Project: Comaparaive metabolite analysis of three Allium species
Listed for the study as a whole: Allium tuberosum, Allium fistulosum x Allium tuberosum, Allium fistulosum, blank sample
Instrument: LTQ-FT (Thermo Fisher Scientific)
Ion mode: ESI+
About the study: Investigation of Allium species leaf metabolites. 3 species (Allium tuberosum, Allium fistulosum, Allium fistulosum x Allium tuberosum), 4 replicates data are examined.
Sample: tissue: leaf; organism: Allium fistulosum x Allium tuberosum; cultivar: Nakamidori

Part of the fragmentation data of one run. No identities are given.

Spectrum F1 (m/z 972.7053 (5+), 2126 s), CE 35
595.5695	397
639.2208	384
707.4560	223
901.6723	337
949.2924	239
1108.3307	451
1112.8306	300
1132.2971	679
1167.4976	306
1168.3831	484
1183.7865	226
1267.8037	234
1296.3436	999
1297.2972	330
1369.9681	666
1370.6586	246
1462.6024	267
1463.3344	634

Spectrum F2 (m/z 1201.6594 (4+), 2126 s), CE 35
410.0607	422
613.3046	345
645.7388	357
791.9802	422
806.7869	404
860.3671	722
949.6436	598
1131.3307	318
1142.3816	718
1168.3953	435
1255.0803	355
1256.1321	999
1387.1971	919
1465.3906	707
1547.3785	459
1618.4891	320
1646.0375	316
1749.5076	376

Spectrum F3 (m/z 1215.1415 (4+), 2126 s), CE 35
544.1854	107
1168.4188	107
1296.1071	130
1296.7798	124
1308.6077	107
1325.9209	128
1370.2521	242
1462.6539	602
1463.5167	305
1483.5801	164
1519.9054	135
1570.2576	152
1620.5468	219
1677.4183	117
1765.6560	162
1766.4324	241
1775.1447	999
1776.0145	307

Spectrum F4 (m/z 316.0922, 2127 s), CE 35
107.9596	57
204.9593	54
212.1241	75
216.2112	67
225.0661	63
242.2493	294
260.9388	223
270.3380	82
272.9956	237
273.9091	127
275.1292	137
288.3318	81
296.2256	50
297.3252	851
298.2746	999
300.2961	88
305.1348	78
307.2526	93

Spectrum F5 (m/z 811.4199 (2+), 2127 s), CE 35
666.1049	141
666.9802	35
680.0905	471
681.0599	105
722.3688	67
723.0401	97
727.6777	34
736.6014	999
737.5433	171
787.8574	100
788.5880	120
793.6163	78
801.7454	57
1065.4309	77
1066.5781	39
1164.5887	168
1165.5916	101
1221.5874	66

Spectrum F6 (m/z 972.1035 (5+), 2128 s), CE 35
595.3672	263
601.6414	236
639.1392	272
707.2701	332
753.1219	220
901.6711	356
949.1079	308
1112.8412	548
1132.2422	522
1167.5195	461
1168.2244	253
1173.9438	213
1196.7432	206
1296.5089	999
1369.5763	371
1370.2579	498
1462.5327	522
1463.5171	826

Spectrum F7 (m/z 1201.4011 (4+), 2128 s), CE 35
544.9174	390
551.4905	203
628.5579	255
747.4315	277
1046.0398	200
1183.3770	420
1188.0452	192
1233.8989	371
1326.2904	232
1353.7301	232
1374.1562	265
1410.5162	191
1436.9948	599
1453.1432	314
1465.7501	999
1519.1864	272
1748.6635	344
1750.0614	211

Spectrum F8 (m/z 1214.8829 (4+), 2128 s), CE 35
637.1017	184
1132.1051	170
1183.5906	148
1184.3522	127
1308.6064	139
1369.8639	181
1370.7985	140
1454.4493	156
1462.9514	529
1463.8970	227
1483.6483	130
1519.5876	158
1569.9401	175
1570.9053	135
1621.0763	209
1766.7103	218
1775.1212	999
1776.0170	355

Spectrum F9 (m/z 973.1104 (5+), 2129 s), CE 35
595.5078	308
639.1600	519
707.2053	235
901.7464	348
1054.4987	231
1108.5452	312
1113.1481	369
1132.3411	608
1133.3225	350
1167.4430	351
1168.2677	645
1169.2938	229
1296.0065	637
1296.8553	999
1369.8236	532
1370.8418	325
1463.0472	629
1463.9204	397

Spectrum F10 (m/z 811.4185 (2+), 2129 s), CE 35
666.0421	188
680.0538	788
681.0485	155
722.5820	179
727.8823	95
736.3114	747
737.0252	999
788.1675	384
789.2007	67
793.2398	130
793.9937	82
802.0494	74
1065.4756	109
1066.3947	69
1164.5356	255
1165.5671	186
1221.5422	101
1222.5669	70

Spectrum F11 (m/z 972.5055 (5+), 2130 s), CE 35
595.4421	462
654.8737	249
707.3071	495
752.8949	275
901.5905	512
948.9016	248
1112.9041	484
1132.1602	999
1167.4967	329
1168.0994	247
1168.7947	295
1183.8896	287
1296.0616	555
1296.7618	956
1369.8331	899
1370.5756	268
1462.6449	351
1463.4829	498

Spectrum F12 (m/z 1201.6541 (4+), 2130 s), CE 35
637.4346	361
671.6062	427
1012.6688	999
1128.8357	355
1142.0183	852
1147.3610	715
1158.0548	681
1184.5690	906
1187.1923	627
1237.3549	570
1243.3789	419
1263.2848	592
1296.4408	454
1314.4788	602
1450.9600	512
1501.0188	296
1745.4680	360
1749.1667	307

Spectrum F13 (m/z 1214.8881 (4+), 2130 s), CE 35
645.9564	131
1132.6084	121
1166.9066	113
1295.9905	179
1308.7366	122
1369.8672	292
1453.9349	127
1462.4823	398
1463.2692	596
1483.5342	244
1518.9447	152
1519.9418	183
1570.0115	198
1570.8456	151
1620.8729	280
1766.4523	328
1774.7301	562
1775.5941	999

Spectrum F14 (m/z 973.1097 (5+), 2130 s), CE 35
595.3965	365
639.0778	405
707.2238	312
901.5811	420
1108.8284	301
1113.2620	529
1132.3154	966
1133.2615	404
1167.8077	717
1168.7457	400
1196.8967	360
1295.9418	701
1296.8843	999
1297.8704	356
1369.6124	658
1370.5363	696
1462.8673	827
1463.7135	574

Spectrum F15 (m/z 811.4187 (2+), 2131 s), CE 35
665.7901	63
666.5717	58
680.1095	410
681.0349	74
722.6203	109
727.6896	44
736.7001	999
737.9064	35
787.8153	70
788.5253	104
793.1664	67
801.8577	68
1065.4924	57
1066.4880	38
1164.5172	118
1165.5146	82
1221.5548	48
1222.5286	33

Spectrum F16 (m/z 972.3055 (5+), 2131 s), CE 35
595.6357	459
601.3978	303
707.2842	442
876.8575	283
901.3953	274
949.2759	393
1108.7090	320
1113.2620	506
1132.0159	365
1132.7124	518
1167.3810	335
1168.0287	514
1296.0524	932
1296.9146	999
1370.0586	571
1370.9246	337
1462.8722	769
1463.8961	620

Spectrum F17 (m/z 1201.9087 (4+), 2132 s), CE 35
613.4939	640
678.3265	992
720.1473	506
781.4224	437
897.3756	399
943.3925	809
1022.5475	999
1120.1292	697
1178.6465	582
1183.8044	509
1339.8936	573
1360.9510	358
1406.3541	624
1436.8519	540
1466.6920	663
1547.2465	968
1587.0060	540
1753.2997	505

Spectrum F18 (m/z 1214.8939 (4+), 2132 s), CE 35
645.9392	119
958.1075	119
1167.8378	108
1183.7469	123
1296.4774	181
1369.8773	330
1454.0085	169
1462.9030	683
1463.7489	261
1477.4677	134
1483.2408	148
1519.3303	213
1570.0006	108
1620.4121	198
1766.2382	230
1774.1462	136
1775.1356	999
1776.0099	337

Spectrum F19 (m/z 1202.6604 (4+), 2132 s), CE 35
1023.5632	84
1040.3303	177
1041.4829	144
1081.3850	133
1139.3597	84
1169.1187	93
1249.9846	91
1255.4106	335
1256.0782	288
1349.6870	98
1350.3823	82
1381.6499	75
1387.6735	386
1416.4435	119
1417.1664	81
1459.8364	299
1465.8541	999
1883.3429	95

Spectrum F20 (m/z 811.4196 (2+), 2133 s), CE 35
666.0470	208
679.8270	522
680.5528	563
722.6037	175
727.6454	79
736.2794	901
737.0245	999
737.9456	117
788.2487	352
793.1960	125
794.1049	75
802.0463	114
1065.5496	165
1066.5620	85
1164.5554	301
1165.5502	161
1221.6473	127
1222.5768	72

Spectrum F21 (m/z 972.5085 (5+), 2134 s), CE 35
595.4324	209
639.0051	373
655.0825	185
707.1747	239
892.7048	166
949.1776	255
1108.3599	378
1112.9248	258
1132.2734	564
1167.4142	371
1168.1743	356
1295.5299	194
1296.4108	999
1297.3134	376
1369.8966	562
1370.8789	201
1462.9142	690
1463.7297	245

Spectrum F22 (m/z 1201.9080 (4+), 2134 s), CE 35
584.2451	622
595.2629	408
806.1658	977
839.7012	577
1043.0912	652
1044.8284	436
1136.0789	999
1143.4354	263
1173.9026	414
1180.2327	339
1183.9633	575
1184.5698	356
1280.6938	597
1323.1139	481
1343.2581	350
1418.4343	561
1570.6252	519
1814.4071	322

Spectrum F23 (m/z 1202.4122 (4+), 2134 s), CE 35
953.2197	116
1022.3887	170
1041.3887	128
1081.4910	190
1163.2208	149
1249.5814	119
1255.4785	669
1256.1091	215
1326.3932	269
1349.9689	155
1375.6056	117
1387.7145	886
1416.7275	363
1417.3749	165
1456.8995	164
1459.6348	171
1465.6493	999
1882.9880	135

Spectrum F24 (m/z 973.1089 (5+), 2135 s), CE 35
595.4630	469
601.5225	378
639.0568	471
707.3441	436
901.7172	380
1109.0083	410
1113.0056	381
1131.9694	434
1132.7205	488
1167.6162	455
1168.4851	604
1295.8939	512
1296.5696	999
1297.3138	756
1369.8871	728
1370.7772	587
1462.9355	778
1463.9633	761

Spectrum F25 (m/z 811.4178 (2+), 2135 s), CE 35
666.0971	116
680.0861	473
681.0466	84
722.6393	123
727.7618	44
736.6059	999
737.4667	198
788.0716	195
788.9886	51
793.5416	95
801.6663	51
1065.5117	71
1066.5186	39
1164.5769	164
1165.5488	92
1166.5640	36
1221.5718	63
1222.6234	46

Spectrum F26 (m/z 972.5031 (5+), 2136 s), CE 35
595.5443	504
639.0722	445
654.9778	331
707.1266	323
753.0370	330
901.4927	330
1071.6516	361
1108.3198	435
1112.8748	631
1131.8231	557
1132.6099	545
1167.7793	703
1173.9639	315
1296.0067	644
1296.7743	940
1369.5175	454
1370.2578	666
1462.9650	999

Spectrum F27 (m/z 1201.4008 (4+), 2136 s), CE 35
638.1537	324
740.4341	311
850.8639	411
1022.7825	411
1023.4565	368
1165.8754	376
1169.7030	365
1320.6760	555
1356.1241	456
1387.1084	440
1453.5869	488
1455.6862	529
1465.8878	999
1493.2100	414
1506.2061	346
1575.8754	414
1594.2496	311
1809.1603	435

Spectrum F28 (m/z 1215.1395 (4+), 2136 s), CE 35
1177.4423	146
1184.3821	145
1296.8833	243
1308.6233	162
1309.7079	122
1361.2233	142
1370.3608	154
1462.4476	356
1463.3934	724
1483.8344	183
1519.3207	211
1520.0454	195
1620.3821	137
1621.0743	127
1766.2072	136
1767.0526	128
1775.5035	999
1776.4113	204

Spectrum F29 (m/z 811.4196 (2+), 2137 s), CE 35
666.0905	118
680.1144	491
681.0431	80
722.3957	69
723.2200	83
736.5816	999
737.4916	183
787.8396	96
788.6854	112
793.1295	46
794.0672	46
801.7392	75
994.4255	44
1065.4668	67
1164.5562	154
1165.5989	92
1221.5204	62
1222.5352	42

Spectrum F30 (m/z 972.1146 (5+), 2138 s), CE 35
595.5341	389
639.2007	397
655.0013	270
753.0969	273
901.5381	407
949.1128	411
1108.6296	302
1112.7393	534
1132.3157	671
1167.3370	290
1168.1213	307
1183.9543	290
1295.9707	540
1296.8119	999
1369.9144	630
1370.7373	357
1462.7980	629
1463.6791	445
